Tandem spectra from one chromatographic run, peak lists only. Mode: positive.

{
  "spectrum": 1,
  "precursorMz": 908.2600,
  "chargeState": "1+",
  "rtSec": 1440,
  "mz": [149.0449,221.0845,225.0431,281.0513,299.0617,341.0178,355.0702,356.0702,357.0677,359.0286],
  "height": [68,100,54,58,42,83,95,50,51,59]
}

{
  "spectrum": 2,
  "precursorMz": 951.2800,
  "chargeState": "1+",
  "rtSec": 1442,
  "mz": [548.4729,549.3126,638.4084,866.8325,887.7546,891.8874,892.6387,911.7357,932.6920,933.5557],
  "height": [54,30,34,74,35,100,37,42,63,38]
}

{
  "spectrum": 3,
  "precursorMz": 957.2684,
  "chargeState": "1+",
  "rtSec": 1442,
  "mz": [252.2684,264.2687,265.2722,282.2793,368.3901,602.6243,614.6223,616.6388,632.6343,633.6373],
  "height": [13,100,10,12,3,2,4,6,6,2]
}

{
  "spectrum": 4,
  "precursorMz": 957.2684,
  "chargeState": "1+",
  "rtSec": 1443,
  "mz": [264.1717,265.2046,614.5247,615.5459,616.6072,617.5441,632.5018,633.4882,794.5493,938.7270],
  "height": [78,12,100,37,20,7,93,32,12,10]
}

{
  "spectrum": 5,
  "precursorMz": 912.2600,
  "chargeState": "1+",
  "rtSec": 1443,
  "mz": [149.0453,221.0846,223.0796,281.0523,343.0161,344.0174,345.0141,357.0687,361.0262,897.1831],
  "height": [69,63,53,48,75,43,44,100,55,50]
}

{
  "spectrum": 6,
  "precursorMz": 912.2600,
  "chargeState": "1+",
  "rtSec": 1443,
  "mz": [342.9455,357.0072,358.0059,358.9758,428.9639,430.0475,431.0143,431.9929,432.9835,434.0020],
  "height": [29,56,33,33,22,35,100,77,89,35]
}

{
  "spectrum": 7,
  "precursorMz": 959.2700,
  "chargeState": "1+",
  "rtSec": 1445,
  "mz": [615.6014,616.6701,633.7391,634.6833,823.7017,874.7048,899.6758,901.7592,940.6747,941.7186],
  "height": [36,59,44,69,32,65,66,41,100,88]
}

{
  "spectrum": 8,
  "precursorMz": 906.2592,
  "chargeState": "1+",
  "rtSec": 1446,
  "mz": [149.0450,221.0845,225.0429,281.0513,285.0099,299.0618,341.0178,355.0701,359.0286,429.0886],
  "height": [48,67,36,47,31,36,78,100,59,30]
}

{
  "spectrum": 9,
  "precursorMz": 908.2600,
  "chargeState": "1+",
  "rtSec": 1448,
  "mz": [149.0448,221.0843,225.0428,281.0511,299.0614,341.0169,355.0698,356.0708,357.0676,359.0295],
  "height": [60,90,45,53,43,71,100,44,51,57]
}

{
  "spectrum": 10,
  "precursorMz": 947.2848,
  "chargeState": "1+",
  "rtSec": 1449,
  "mz": [639.4333,645.2863,793.1313,843.4413,886.7701,888.7758,911.4860,912.4681,928.6080,929.9156],
  "height": [42,68,38,37,92,45,40,49,100,55]
}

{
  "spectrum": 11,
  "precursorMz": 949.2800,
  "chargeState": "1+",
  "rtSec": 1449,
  "mz": [305.9373,560.3066,837.4001,863.7024,864.7850,873.9691,875.7717,888.7585,891.6284,931.7386],
  "height": [54,65,58,61,89,100,80,61,71,94]
}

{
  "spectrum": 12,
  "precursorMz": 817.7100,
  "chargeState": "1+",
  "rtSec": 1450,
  "mz": [184.0193,185.0223,186.0299,798.7458,799.6810],
  "height": [100,26,7,7,23]
}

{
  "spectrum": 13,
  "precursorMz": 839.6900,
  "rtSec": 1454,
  "mz": [146.9819,654.6162,655.6197,656.6229,779.6124,780.6150,839.6904],
  "height": [6,6,23,69,22,100,26]
}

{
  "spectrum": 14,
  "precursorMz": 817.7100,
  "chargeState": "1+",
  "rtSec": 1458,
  "mz": [183.9724,184.9824,186.0016,799.5560],
  "height": [100,35,12,30]
}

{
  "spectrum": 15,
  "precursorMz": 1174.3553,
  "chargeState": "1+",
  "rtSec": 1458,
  "mz": [211.0143,223.0648,223.9621,237.0794,238.0806,256.1115,299.0645,358.4048,403.4519,744.1853],
  "height": [5,10,4,100,25,4,7,4,4,5]
}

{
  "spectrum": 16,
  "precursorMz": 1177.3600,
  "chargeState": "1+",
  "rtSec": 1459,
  "mz": [223.0640,237.0795,238.0797,239.0742,371.6812,416.3022,596.0019,699.8052,734.4124,902.1589],
  "height": [9,100,28,15,7,7,7,7,8,8]
}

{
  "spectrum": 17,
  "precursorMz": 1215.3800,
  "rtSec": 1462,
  "mz": [820.8908,857.6354,1107.1526,1121.7346,1130.1440,1155.4240,1156.8851,1179.3091,1196.9365,1197.7349],
  "height": [48,51,51,51,37,33,36,70,57,100]
}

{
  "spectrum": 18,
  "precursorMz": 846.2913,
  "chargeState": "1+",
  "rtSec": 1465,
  "mz": [147.0657,149.0450,207.0324,221.0846,225.0432,239.0953,281.0515,295.1034,299.0621,355.0703],
  "height": [12,45,20,100,64,32,39,22,27,12]
}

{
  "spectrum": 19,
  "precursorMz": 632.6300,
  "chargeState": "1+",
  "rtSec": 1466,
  "mz": [264.1779,265.1786,266.1993,282.1877,283.2040,368.3485,601.5844,602.5365,613.5873,614.5306],
  "height": [76,24,6,8,3,5,6,15,41,100]
}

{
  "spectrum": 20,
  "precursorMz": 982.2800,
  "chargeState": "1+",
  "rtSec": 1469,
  "mz": [149.0449,221.0845,225.0431,281.0513,299.0619,341.0179,343.0162,355.0702,359.0289,415.0372],
  "height": [92,96,64,100,70,78,35,71,56,34]
}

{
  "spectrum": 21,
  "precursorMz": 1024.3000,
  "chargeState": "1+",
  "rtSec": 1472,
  "mz": [500.1987,681.4453,715.6401,792.5191,840.6489,908.8322,924.8840,933.9107,1005.7372,1007.8212],
  "height": [29,27,40,47,43,23,34,26,100,28]
}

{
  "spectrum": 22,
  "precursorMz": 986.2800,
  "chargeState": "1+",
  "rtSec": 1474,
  "mz": [281.0248,283.0438,357.0455,431.0418,432.0740,433.0497,505.0605,506.0645,507.0614,986.2899],
  "height": [25,32,29,39,40,40,31,24,32,100]
}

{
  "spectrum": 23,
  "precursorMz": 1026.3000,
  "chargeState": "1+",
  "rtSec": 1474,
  "mz": [464.4933,465.5339,562.1125,681.5635,682.5372,683.5511,937.8721,968.0518,1007.9708,1008.8132],
  "height": [45,39,36,55,51,100,39,55,62,54]
}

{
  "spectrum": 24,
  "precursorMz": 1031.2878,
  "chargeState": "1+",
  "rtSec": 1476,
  "mz": [271.0594,706.3407,957.0947,970.7664,1000.7706,1002.5446,1012.8566,1013.7168,1014.5273,1015.8971],
  "height": [59,51,58,66,66,53,100,89,61,65]
}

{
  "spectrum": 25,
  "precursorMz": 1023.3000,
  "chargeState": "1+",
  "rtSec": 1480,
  "mz": [743.1204,845.6415,892.3861,936.1366,938.4570,960.8880,962.7788,963.6906,993.2260,1004.8401],
  "height": [33,38,31,100,83,28,60,70,44,43]
}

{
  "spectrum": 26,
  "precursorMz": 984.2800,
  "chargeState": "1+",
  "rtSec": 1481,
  "mz": [281.0833,283.0478,341.0423,355.1423,357.1387,430.0761,431.1596,432.1527,504.1575,505.1667],
  "height": [72,64,40,51,46,46,100,66,41,60]
}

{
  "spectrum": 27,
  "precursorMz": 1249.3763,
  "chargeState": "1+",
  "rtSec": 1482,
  "mz": [149.0452,163.0610,207.0696,223.0637,225.0467,237.0796,238.0804,239.0759,311.0978],
  "height": [3,5,5,11,3,100,19,9,4]
}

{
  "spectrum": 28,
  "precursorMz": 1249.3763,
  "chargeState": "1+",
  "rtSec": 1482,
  "mz": [149.0450,163.0603,207.0686,221.0843,223.0641,225.0426,237.0796,238.0805,281.0488,311.0990],
  "height": [3,4,5,3,12,4,100,23,3,6]
}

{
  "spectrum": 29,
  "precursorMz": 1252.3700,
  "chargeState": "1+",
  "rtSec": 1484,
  "mz": [223.0629,237.0797,238.0805,239.0768,446.3765,497.3284,570.1696,698.8895,924.4792,1149.0353],
  "height": [7,100,21,25,7,7,7,7,7,7]
}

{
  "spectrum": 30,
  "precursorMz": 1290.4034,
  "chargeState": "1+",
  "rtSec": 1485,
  "mz": [650.1758,789.6874,882.5257,1153.7477,1172.6113,1202.9414,1230.8048,1238.5406,1252.5653,1273.9379],
  "height": [27,23,29,28,48,100,27,25,21,61]
}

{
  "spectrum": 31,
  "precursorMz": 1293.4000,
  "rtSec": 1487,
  "mz": [371.0999,930.6849,1041.7858,1043.5897,1077.8693,1206.4231,1233.4022,1236.0668,1274.9780,1293.4015],
  "height": [18,17,18,36,45,35,20,24,18,100]
}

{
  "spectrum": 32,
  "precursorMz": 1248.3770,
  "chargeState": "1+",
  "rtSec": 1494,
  "mz": [904.0206,977.1982,978.2007,1200.0629,1231.1125],
  "height": [2,3,10,100,3]
}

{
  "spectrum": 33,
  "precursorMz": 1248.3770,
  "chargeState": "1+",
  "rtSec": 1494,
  "mz": [607.1227,681.2124,903.1193,977.2213,1197.8724,1199.1095,1199.8229,1212.1199,1229.8796,1231.0635],
  "height": [3,3,7,10,3,100,4,3,4,4]
}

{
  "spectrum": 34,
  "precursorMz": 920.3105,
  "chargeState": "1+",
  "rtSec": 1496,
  "mz": [147.0658,149.0450,207.0326,221.0846,225.0431,239.0952,281.0515,295.1035,299.0620,355.0703],
  "height": [14,47,22,100,67,33,42,19,30,13]
}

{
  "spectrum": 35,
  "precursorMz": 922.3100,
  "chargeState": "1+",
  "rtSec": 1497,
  "mz": [149.0450,184.0735,207.0327,221.0845,222.0856,223.0813,225.0431,239.0952,281.0513,299.0621],
  "height": [55,29,19,100,19,19,61,28,35,25]
}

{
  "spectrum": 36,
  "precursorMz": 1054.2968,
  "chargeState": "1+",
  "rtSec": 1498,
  "mz": [149.0450,221.0845,225.0431,281.0515,285.0103,299.0618,341.0182,355.0706,356.0703,359.0288],
  "height": [79,91,60,95,40,57,57,100,46,49]
}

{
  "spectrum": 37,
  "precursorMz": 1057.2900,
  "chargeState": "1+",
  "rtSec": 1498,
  "mz": [149.0450,221.0846,225.0429,281.0512,282.0515,299.0621,341.0177,355.0699,356.0702,359.0293],
  "height": [91,100,66,86,51,57,47,81,50,42]
}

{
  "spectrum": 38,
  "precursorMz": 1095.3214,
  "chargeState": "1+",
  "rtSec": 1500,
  "mz": [563.5016,785.6376,813.5898,826.7963,937.8658,993.9667,1032.8995,1035.8551,1074.7416,1077.7255],
  "height": [48,100,48,63,38,37,85,35,81,52]
}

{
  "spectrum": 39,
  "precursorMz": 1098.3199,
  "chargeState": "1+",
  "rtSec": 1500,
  "mz": [543.4177,828.7481,959.8030,966.8856,973.6837,983.8891,1009.9551,1052.2103,1075.0214,1079.7529],
  "height": [52,37,30,40,100,27,33,86,39,82]
}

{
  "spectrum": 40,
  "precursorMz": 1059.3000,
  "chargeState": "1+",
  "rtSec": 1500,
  "mz": [149.0449,221.0845,225.0428,281.0512,283.0486,299.0616,343.0156,355.0699,356.0705,357.0678],
  "height": [100,97,61,71,57,44,46,44,65,71]
}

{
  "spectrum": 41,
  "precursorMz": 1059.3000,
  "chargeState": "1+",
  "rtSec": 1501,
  "mz": [280.9877,282.0740,283.0068,355.0027,356.0386,356.9984,358.0341,431.0224,432.1212,505.0640],
  "height": [32,32,37,57,63,100,54,47,38,30]
}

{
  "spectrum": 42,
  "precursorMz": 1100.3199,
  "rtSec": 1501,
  "mz": [645.4380,853.7415,970.9671,1024.8555,1039.8682,1051.2981,1064.7474,1074.7183,1081.9299,1083.0107],
  "height": [37,40,39,56,79,100,34,98,67,80]
}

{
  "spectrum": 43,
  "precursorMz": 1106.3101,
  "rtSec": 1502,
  "mz": [760.6456,761.5211,865.5573,1046.8307,1051.8124,1074.6700,1075.7256,1076.8289,1087.8955,1088.6151],
  "height": [68,100,27,43,29,80,33,32,94,36]
}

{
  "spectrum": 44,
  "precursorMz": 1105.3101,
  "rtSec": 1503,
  "mz": [464.4002,465.4677,466.5244,759.5124,760.5461,761.5155,1074.7147,1075.7698,1086.9376,1087.8823],
  "height": [10,41,10,46,100,35,22,14,37,21]
}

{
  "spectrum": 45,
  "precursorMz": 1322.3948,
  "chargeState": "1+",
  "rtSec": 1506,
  "mz": [149.0448,163.0602,207.0691,223.0637,224.0638,225.0423,237.0794,238.0799,281.0509,311.0981],
  "height": [4,4,6,11,3,4,100,16,2,6]
}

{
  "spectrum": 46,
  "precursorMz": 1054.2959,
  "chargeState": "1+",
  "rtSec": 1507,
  "mz": [149.0450,221.0846,225.0432,281.0515,285.0097,299.0618,341.0182,355.0703,359.0292,415.0368],
  "height": [60,73,49,82,34,56,61,100,44,32]
}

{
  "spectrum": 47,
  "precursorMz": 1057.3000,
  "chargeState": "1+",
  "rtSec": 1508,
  "mz": [266.9694,281.1688,282.1411,355.0626,356.0431,357.0337,429.1135,430.1313,431.1512,504.1237],
  "height": [27,51,31,100,74,74,30,37,26,24]
}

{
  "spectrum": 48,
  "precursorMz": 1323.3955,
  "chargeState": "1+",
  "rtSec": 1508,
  "mz": [149.0451,160.9810,195.0420,207.0677,223.0633,237.0796,238.0798,239.0760,311.0980,451.2409],
  "height": [5,3,3,5,13,100,27,16,7,3]
}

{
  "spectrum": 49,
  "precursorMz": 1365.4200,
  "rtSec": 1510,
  "mz": [642.5931,705.4475,1017.5265,1096.9291,1122.9039,1203.8862,1291.0471,1302.7396,1329.5627,1346.9526],
  "height": [54,48,74,45,42,45,55,95,100,67]
}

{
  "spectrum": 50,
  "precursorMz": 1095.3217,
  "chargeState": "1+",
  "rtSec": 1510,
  "mz": [788.3874,789.5202,1035.7744,1036.7053,1038.0737,1052.9172,1076.7629,1077.6681,1078.8254,1079.5895],
  "height": [40,37,76,58,26,23,44,72,100,26]
}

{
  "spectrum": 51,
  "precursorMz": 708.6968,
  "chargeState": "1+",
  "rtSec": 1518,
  "mz": [603.4651,632.5687,633.9721,648.4236,650.4927,651.3133,662.5836,673.4886,690.6120,691.5438],
  "height": [14,78,14,15,100,14,16,33,82,45]
}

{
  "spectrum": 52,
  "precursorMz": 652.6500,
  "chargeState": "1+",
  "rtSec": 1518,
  "mz": [264.2686,265.2718,280.3001,284.2965,298.3104,309.2800,316.3214,354.3718,616.6357,634.6496],
  "height": [7,7,18,6,25,7,8,14,7,100]
}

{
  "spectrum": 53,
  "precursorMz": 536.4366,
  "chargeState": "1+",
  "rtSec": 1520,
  "mz": [209.0866,346.1780,375.2447,387.2231,399.2343,442.2914,444.2587,454.2840,467.2821,521.3458],
  "height": [6,6,6,7,12,9,100,7,44,9]
}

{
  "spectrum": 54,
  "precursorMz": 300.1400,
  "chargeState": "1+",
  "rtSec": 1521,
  "mz": [123.0696,138.0605,212.0051,237.0488,245.2298,254.2108,258.1325,264.0995,282.1682,283.1554],
  "height": [16,12,10,12,25,15,42,28,100,49]
}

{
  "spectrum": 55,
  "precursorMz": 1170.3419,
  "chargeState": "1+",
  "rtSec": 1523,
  "mz": [880.9911,1088.7139,1110.9147,1134.9341,1147.9592,1153.7220],
  "height": [74,22,42,70,10,100]
}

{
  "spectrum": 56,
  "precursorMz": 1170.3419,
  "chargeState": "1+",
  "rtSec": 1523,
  "mz": [349.2293,808.4814,835.6101,881.6833,1012.9174,1078.7681,1128.1062,1133.8661,1139.6311,1148.1346],
  "height": [53,76,55,75,100,49,56,60,51,60]
}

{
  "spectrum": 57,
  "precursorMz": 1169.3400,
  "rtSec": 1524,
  "mz": [448.2478,884.7889,966.8558,1070.9584,1108.9412,1109.9001,1122.8569,1132.9684,1134.6523,1151.3123],
  "height": [24,43,24,26,49,56,32,100,36,23]
}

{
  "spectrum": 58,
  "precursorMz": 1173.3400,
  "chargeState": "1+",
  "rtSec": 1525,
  "mz": [502.1879,642.5105,727.4280,753.5112,765.7725,860.5561,898.6846,926.7358,1115.6639,1155.6887],
  "height": [31,49,41,32,35,30,42,43,100,32]
}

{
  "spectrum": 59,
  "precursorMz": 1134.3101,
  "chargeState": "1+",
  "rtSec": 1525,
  "mz": [355.0369,356.0770,357.0740,358.0760,359.0728,429.1080,430.0887,431.0862,432.1255,433.1061],
  "height": [68,64,100,47,44,44,52,99,82,65]
}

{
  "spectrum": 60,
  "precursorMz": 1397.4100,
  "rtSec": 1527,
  "mz": [1051.2885,1052.1670,1125.3064,1126.1914,1334.0271,1346.4059,1347.6061,1348.2427],
  "height": [2,3,4,13,3,2,31,100]
}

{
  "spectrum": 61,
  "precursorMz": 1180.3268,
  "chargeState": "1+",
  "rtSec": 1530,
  "mz": [749.4296,1045.6377,1080.9670,1119.1241,1121.4377,1135.1097,1135.8585,1146.9750,1162.9701,1163.8340],
  "height": [18,25,26,16,33,23,23,15,100,27]
}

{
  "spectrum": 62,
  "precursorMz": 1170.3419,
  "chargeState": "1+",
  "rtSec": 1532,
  "mz": [858.7794,959.8751,997.8583,1022.0988,1026.9382,1080.9397,1113.9840,1137.1630,1152.7582,1153.9192],
  "height": [24,8,18,26,10,26,27,18,100,87]
}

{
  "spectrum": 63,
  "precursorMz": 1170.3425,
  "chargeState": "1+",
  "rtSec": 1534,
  "mz": [835.7527,853.8920,924.7701,944.5760,1055.8257,1083.2640,1110.3403,1126.3928,1152.0167,1152.7804],
  "height": [39,32,28,43,29,29,36,25,60,100]
}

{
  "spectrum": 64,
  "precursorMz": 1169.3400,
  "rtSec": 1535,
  "mz": [614.4469,983.9101,1037.3654,1081.0126,1109.2904,1123.9161,1133.7593,1139.8073,1150.9532,1151.8038],
  "height": [13,10,11,13,36,14,13,13,100,77]
}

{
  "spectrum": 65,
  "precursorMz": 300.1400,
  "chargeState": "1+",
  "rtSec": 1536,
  "mz": [97.0851,167.8784,192.0290,226.2502,229.2529,239.8835,241.9350,264.3214,272.3032,282.2487],
  "height": [24,26,22,14,31,24,14,16,28,100]
}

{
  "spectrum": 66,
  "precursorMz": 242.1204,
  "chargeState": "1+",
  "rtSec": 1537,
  "mz": [169.1465,180.8860,182.0104,183.0762,184.2348,186.0286,196.2064,200.1990,224.1609,225.2659],
  "height": [15,7,100,14,5,4,5,14,38,10]
}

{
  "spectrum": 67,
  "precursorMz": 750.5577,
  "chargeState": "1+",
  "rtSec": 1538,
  "mz": [453.2695,479.4036,491.3962,626.5942,690.4309,692.3895,714.6559,715.5776,732.5032,733.5221],
  "height": [97,33,31,37,34,42,33,100,87,75]
}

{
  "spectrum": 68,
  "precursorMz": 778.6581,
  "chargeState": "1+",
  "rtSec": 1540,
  "mz": [209.0116,221.0484,225.0079,227.0238,237.0429,239.0588,253.0382,255.0539,271.0485,654.6171],
  "height": [20,71,16,11,100,67,67,21,25,17]
}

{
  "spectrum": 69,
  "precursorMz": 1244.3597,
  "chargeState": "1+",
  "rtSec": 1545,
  "mz": [517.3135,1208.9672,1214.0521,1225.8807,1226.8796,1227.9910],
  "height": [8,11,34,68,100,8]
}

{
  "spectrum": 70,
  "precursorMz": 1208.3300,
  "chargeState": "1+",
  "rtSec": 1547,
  "mz": [282.9745,354.9437,356.0545,356.9652,357.9806,429.9830,430.9659,432.0244,432.9553,504.9674],
  "height": [48,48,50,85,62,59,100,69,62,49]
}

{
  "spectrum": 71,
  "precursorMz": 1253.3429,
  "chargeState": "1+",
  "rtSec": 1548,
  "mz": [1080.0188,1121.9775,1122.7140,1164.9829,1168.9861,1177.0851,1216.9132,1219.0944,1236.1000,1236.7645],
  "height": [30,35,28,34,42,34,27,36,73,100]
}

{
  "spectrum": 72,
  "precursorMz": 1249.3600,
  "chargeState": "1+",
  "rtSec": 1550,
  "mz": [577.3210,898.8140,1161.2355,1188.0999,1189.5988,1191.9750,1199.6312,1200.2819,1231.0153,1231.8265],
  "height": [40,39,44,35,95,33,38,100,79,88]
}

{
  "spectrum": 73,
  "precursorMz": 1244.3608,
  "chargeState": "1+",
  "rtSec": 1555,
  "mz": [897.6287,1055.9666,1112.7395,1115.8451,1145.2207,1187.2029,1198.9269,1208.9567,1226.8965,1227.9235],
  "height": [12,7,6,8,8,8,8,6,100,28]
}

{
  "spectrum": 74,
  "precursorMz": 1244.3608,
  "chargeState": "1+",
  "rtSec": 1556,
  "mz": [896.6523,909.7200,1050.1653,1106.2938,1155.9446,1206.2148,1209.0533,1210.6847,1225.9465,1226.9558],
  "height": [6,6,5,6,7,6,9,8,100,77]
}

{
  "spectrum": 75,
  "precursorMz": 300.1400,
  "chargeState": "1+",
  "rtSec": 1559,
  "mz": [163.0788,179.1711,217.1845,236.1071,240.0743,254.2263,264.1264,265.2171,282.2388,283.1265],
  "height": [13,10,11,12,31,16,18,24,73,100]
}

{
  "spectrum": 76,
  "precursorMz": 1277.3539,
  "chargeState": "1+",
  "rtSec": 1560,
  "mz": [149.0450,221.0845,225.0427,239.0954,281.0512,285.0103,299.0615,341.0177,355.0708,359.0294],
  "height": [82,89,69,32,100,42,69,65,74,51]
}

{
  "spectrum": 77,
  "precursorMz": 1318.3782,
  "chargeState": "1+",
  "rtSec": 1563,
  "mz": [641.5880,922.9343,1053.2091,1062.9235,1123.7180,1163.8636,1233.8586,1258.6122,1268.8591,1303.2523],
  "height": [36,49,29,28,60,30,45,27,17,100]
}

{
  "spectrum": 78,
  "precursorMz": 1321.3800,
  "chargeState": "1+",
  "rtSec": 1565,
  "mz": [955.8038,986.7387,1008.1820,1123.0542,1269.0018,1270.5521,1278.7872,1285.7119,1301.4810,1302.9894],
  "height": [15,12,37,7,28,8,64,51,14,100]
}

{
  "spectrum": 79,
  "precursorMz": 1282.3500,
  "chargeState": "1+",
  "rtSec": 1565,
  "mz": [91.0669,149.0434,221.0847,283.0488,357.0665,361.0335,470.9173,662.8052,931.8238,1158.3290],
  "height": [53,65,100,90,65,57,51,56,55,58]
}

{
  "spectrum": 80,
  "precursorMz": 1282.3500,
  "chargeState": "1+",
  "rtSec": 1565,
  "mz": [355.0919,355.9936,357.0869,358.0883,430.1886,431.1137,432.1482,505.1003,506.2175,1263.9976],
  "height": [64,99,100,52,57,97,63,53,63,49]
}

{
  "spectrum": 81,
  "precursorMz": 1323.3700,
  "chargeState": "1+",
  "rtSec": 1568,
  "mz": [543.1599,852.6970,936.6346,1120.9869,1237.9762,1263.1528,1286.5703,1287.6355,1304.9312,1305.7592],
  "height": [58,31,30,37,33,42,31,52,36,100]
}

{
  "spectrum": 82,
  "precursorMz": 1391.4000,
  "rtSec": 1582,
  "mz": [560.5864,899.6719,1023.5309,1109.1947,1182.3551,1234.0322,1296.7501,1326.1775,1355.6627,1373.6934],
  "height": [18,52,37,28,20,54,16,7,21,100]
}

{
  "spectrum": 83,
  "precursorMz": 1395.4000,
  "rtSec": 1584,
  "mz": [951.0150,963.9717,1050.0231,1104.3342,1143.8660,1263.6239,1348.5333,1359.0022,1377.0789,1378.0244],
  "height": [42,26,38,37,100,39,62,34,99,79]
}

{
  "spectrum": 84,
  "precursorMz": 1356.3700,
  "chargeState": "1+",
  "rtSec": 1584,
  "mz": [149.0438,221.0857,225.0435,253.1603,281.0486,317.0305,355.0758,450.3961,1126.6940,1295.7603],
  "height": [74,100,80,55,73,56,70,55,72,60]
}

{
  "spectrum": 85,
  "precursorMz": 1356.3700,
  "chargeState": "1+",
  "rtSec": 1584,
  "mz": [326.6911,343.0604,355.0574,356.0201,357.0358,429.0737,431.0511,431.9962,505.0580,1339.1157],
  "height": [54,63,93,72,87,54,100,50,47,55]
}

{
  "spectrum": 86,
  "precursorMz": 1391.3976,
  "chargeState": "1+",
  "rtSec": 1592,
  "mz": [1177.8933,1188.7200,1238.0841,1296.9778,1332.3798,1334.9631,1356.1530,1357.1371,1374.2324,1374.8917],
  "height": [14,16,14,16,18,14,13,14,96,100]
}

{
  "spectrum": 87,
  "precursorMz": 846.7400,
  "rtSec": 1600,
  "mz": [547.5136,548.4916,549.4805,574.4936,575.4773,599.4897,600.5214,601.5093,811.7810,829.6578],
  "height": [14,33,34,7,8,5,23,31,8,100]
}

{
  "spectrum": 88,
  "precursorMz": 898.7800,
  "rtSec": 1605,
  "mz": [598.4853,599.4854,600.4487,601.4316,602.4383,603.4319,863.6481,880.8011,881.6487],
  "height": [4,20,47,37,4,3,5,45,100]
}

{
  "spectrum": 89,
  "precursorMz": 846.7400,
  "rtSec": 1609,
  "mz": [547.4599,548.4600,549.4609,550.4674,551.4619,573.4305,600.4749,601.4741,811.6601,829.6264],
  "height": [16,18,32,32,32,16,15,22,17,100]
}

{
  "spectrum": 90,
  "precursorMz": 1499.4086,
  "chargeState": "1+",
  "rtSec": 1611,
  "mz": [328.0745,339.0407,341.1473,342.0850,355.1709,429.0520,430.1419,503.5286,1441.8590,1449.1312],
  "height": [18,25,56,46,100,90,19,35,26,49]
}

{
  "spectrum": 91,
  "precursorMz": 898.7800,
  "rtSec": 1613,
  "mz": [597.4633,598.5161,599.4800,600.4985,601.5070,602.5067,603.5156,863.6957,880.8478,881.7392],
  "height": [5,15,19,20,28,18,20,7,12,100]
}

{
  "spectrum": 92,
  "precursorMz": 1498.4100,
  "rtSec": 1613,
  "mz": [325.0824,341.0675,355.1439,429.0880,503.0258,1448.9601,1464.2175,1465.4225,1480.2998,1481.2678],
  "height": [13,15,100,73,30,50,23,11,19,15]
}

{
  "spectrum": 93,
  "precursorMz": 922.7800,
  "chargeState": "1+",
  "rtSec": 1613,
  "mz": [575.4904,576.5001,577.4933,599.4606,601.4985,623.4824,625.4979,627.4774,887.6982,905.6582],
  "height": [7,14,8,22,7,9,37,6,7,100]
}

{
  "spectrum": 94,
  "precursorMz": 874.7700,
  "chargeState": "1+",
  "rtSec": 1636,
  "mz": [574.5181,575.5085,576.5142,577.5130,599.5372,600.5137,601.5113,603.5333,839.6725,857.6769],
  "height": [8,16,30,34,7,24,31,6,9,100]
}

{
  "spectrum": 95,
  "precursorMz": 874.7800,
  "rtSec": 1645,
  "mz": [574.4503,575.4333,576.4464,577.4610,578.4712,579.4447,600.4509,601.4330,839.6108,857.6728],
  "height": [16,24,24,41,39,45,27,36,17,100]
}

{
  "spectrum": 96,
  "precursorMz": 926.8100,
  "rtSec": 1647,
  "mz": [578.5377,579.5485,604.5535,605.6345,626.5102,627.5260,652.5523,653.5801,908.7584,909.7590],
  "height": [19,15,19,14,23,25,25,22,37,100]
}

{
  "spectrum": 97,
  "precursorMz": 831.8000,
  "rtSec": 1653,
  "mz": [95.0852,225.2213,226.2248,272.2968,523.4717,524.4760,525.4790,570.5476,571.5508,572.5540],
  "height": [4,6,4,4,12,39,36,22,79,100]
}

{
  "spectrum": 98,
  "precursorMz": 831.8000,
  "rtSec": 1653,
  "mz": [523.4903,524.5067,525.4677,570.6181,571.5905,572.5458,814.7961],
  "height": [12,34,34,24,83,100,9]
}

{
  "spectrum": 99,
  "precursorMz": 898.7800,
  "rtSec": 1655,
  "mz": [269.1308,287.1285,339.2046,575.4365,577.4160,599.3990,601.3999,625.4019,863.5826,881.6312],
  "height": [3,8,3,5,100,23,11,21,4,57]
}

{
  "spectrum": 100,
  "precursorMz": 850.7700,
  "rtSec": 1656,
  "mz": [549.4516,550.4539,551.4221,576.4929,577.4626,578.4574,579.4575,604.4816,605.4993,833.6331],
  "height": [30,87,100,59,76,28,32,24,29,31]
}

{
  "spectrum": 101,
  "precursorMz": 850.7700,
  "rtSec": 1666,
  "mz": [550.4849,551.4967,552.4782,553.4554,575.4573,576.4883,577.4550,578.4585,579.5385,833.8085],
  "height": [16,39,75,76,23,80,100,12,13,12]
}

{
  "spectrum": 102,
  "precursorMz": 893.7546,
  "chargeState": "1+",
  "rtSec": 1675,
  "mz": [589.5325,601.5067,611.4818,612.4846,613.5073,614.5151,623.5048,624.4722,625.5059,893.7642],
  "height": [9,9,80,12,57,9,77,11,11,100]
}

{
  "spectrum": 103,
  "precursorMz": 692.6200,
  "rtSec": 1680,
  "mz": [369.3134,370.3143,371.2771,615.3789,657.5453,674.7112,675.5083],
  "height": [44,100,52,2,2,11,24]
}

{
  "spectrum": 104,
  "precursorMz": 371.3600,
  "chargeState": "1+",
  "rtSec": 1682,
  "mz": [162.1304,204.1937,234.2084,244.2159,245.2248,258.2495,259.2435,260.2929,288.2648,289.2847],
  "height": [58,45,53,100,63,54,59,56,49,58]
}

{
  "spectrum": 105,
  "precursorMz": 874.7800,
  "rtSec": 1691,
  "mz": [575.4242,577.3943,601.4158,603.4076,839.6201,856.8525,857.6506],
  "height": [82,78,100,9,7,4,46]
}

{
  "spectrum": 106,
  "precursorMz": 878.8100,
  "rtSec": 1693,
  "mz": [576.4462,577.4885,578.4537,579.4429,580.4661,581.5143,603.4724,604.4734,605.4645,861.6878],
  "height": [10,38,94,100,10,13,13,51,65,19]
}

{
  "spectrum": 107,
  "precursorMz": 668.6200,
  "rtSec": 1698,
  "mz": [369.3585,370.3091,371.2813,650.6379,651.4836],
  "height": [37,100,62,2,5]
}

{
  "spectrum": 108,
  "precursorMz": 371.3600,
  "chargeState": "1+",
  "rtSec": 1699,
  "mz": [162.0571,204.1145,216.1279,244.1806,245.1857,258.1894,259.2229,260.2040,274.2289,288.2204],
  "height": [54,45,48,100,49,57,50,69,48,61]
}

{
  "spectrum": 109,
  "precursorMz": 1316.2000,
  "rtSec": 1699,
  "mz": [912.7475,1155.8623,1184.0054,1184.9814,1257.0514,1259.0989,1272.1539,1280.8092,1297.9354,1298.9285],
  "height": [14,25,47,15,16,16,22,19,100,96]
}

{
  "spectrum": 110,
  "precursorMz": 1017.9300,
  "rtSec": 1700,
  "mz": [243.3017,287.2131,369.3237,493.5524,565.5499,647.5722,649.5811,661.6355,729.6922,737.7653],
  "height": [3,3,100,7,8,27,57,2,4,4]
}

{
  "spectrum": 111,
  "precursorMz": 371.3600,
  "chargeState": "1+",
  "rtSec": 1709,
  "mz": [162.0420,190.0935,234.1497,244.1389,245.1488,258.1871,259.1457,260.2222,288.1639,289.2123],
  "height": [59,49,64,100,66,60,64,64,64,60]
}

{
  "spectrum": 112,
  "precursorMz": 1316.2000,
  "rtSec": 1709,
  "mz": [1046.1150,1158.1281,1183.8673,1184.7805,1225.7720,1232.4434,1258.2550,1272.2170,1297.8468,1298.8528],
  "height": [7,8,17,11,22,9,8,9,100,50]
}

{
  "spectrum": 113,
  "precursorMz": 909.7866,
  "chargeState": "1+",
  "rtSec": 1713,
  "mz": [599.4854,603.5121,605.5451,606.5110,625.6562,626.7122,627.4847,628.3487,653.4994,909.7778],
  "height": [8,8,13,3,69,21,100,25,10,51]
}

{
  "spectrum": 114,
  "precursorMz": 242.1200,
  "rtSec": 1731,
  "mz": [98.0198,169.0689,181.9572,182.9736,184.0769,200.0280,223.1208,224.0788,225.1270,229.8452],
  "height": [10,20,100,10,9,7,7,30,21,5]
}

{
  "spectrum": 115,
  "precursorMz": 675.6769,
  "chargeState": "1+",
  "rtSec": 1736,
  "mz": [127.8433,201.1615,258.2128,305.2453,306.2487,307.2506,365.0247,369.3529,370.3562,371.3564],
  "height": [9,9,8,78,100,36,9,16,30,17]
}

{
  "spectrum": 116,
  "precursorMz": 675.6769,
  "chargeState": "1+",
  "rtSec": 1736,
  "mz": [287.3594,305.1939,306.2254,307.2137,308.2570,369.3936,370.3232,372.3950,657.5057],
  "height": [2,73,100,42,3,46,8,2,12]
}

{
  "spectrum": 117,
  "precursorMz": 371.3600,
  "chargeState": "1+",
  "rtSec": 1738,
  "mz": [162.1087,216.1584,234.2602,243.2607,244.2303,258.2496,259.2946,260.2822,274.2675,288.2728],
  "height": [50,47,50,46,100,56,60,64,55,63]
}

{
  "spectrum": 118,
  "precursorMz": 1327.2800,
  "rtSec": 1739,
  "mz": [461.1722,1149.0299,1217.2688,1261.9015,1279.0656,1281.8955,1284.4851,1296.9534,1308.1510,1309.0474],
  "height": [75,73,99,44,71,56,100,70,37,38]
}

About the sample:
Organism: Homo sapiens
MS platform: LTQ Velos ETD
Study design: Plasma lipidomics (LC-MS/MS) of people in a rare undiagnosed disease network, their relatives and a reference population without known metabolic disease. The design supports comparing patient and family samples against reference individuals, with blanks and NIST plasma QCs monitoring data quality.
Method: LC-MS/MS lipidomics positive mode
Clinical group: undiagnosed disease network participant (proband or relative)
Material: blood plasma
Dataset: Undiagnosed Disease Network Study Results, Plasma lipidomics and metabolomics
